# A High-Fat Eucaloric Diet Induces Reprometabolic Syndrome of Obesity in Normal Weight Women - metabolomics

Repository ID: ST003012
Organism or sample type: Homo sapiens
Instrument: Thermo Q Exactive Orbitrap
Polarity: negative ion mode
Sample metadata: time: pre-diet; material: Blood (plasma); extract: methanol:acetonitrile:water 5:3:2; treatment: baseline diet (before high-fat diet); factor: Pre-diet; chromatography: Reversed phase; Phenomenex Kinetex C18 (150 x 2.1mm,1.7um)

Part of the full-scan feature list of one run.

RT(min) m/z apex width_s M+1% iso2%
2.94 742.540 5.1e5 10 36 -
2.94 297.153 5.0e5 16 - -
2.94 323.221 4.8e5 3 - -
2.94 352.225 4.5e5 3 - -
2.95 106.040 7.5e7 8 - -
2.95 83.024 1.3e7 6 - -
2.96 255.233 1.7e8 3 17 1
2.96 301.239 5.5e6 2 17 1
2.96 511.473 4.4e6 2 32 7
2.96 351.221 2.1e6 3 - -
2.96 163.062 2.0e6 58 - -
2.96 205.073 8.7e5 58 - -
2.96 315.254 4.8e5 3 - -
2.96 533.455 4.8e5 2 32 -
2.96 108.019 9.0e5 2 - -
2.97 537.489 1.8e6 3 37 10
2.97 121.028 6.8e5 2 - -
2.99 281.249 1.6e8 2 20 2
2.99 611.544 8.4e6 3 46 11
2.99 327.254 4.9e6 2 23 -
2.99 563.505 4.3e6 1 40 7
2.99 377.237 2.1e6 2 24 -
2.99 70.312 4.9e5 2 - -
3.00 122.035 1.8e6 5 - -
3.00 119.035 4.8e5 2 - -
3.00 187.073 5.7e5 49 - -
3.01 117.927 8.7e6 5 - -
3.01 121.028 8.2e5 3 - -
3.04 307.265 1.2e6 3 22 -
3.04 106.040 6.9e7 3 - -
3.04 119.035 4.5e5 4 - -
3.05 100.998 2.5e6 3 - -
3.05 90.008 1.7e6 8 - -
3.05 115.014 8.8e5 5 - -
3.06 840.577 6.0e5 5 - -
3.06 611.384 4.6e5 11 - -
3.06 124.014 5.4e5 3 - -
3.09 83.024 1.2e7 2 - -
3.11 121.028 7.1e5 4 - -
3.13 121.028 6.5e5 1 - -
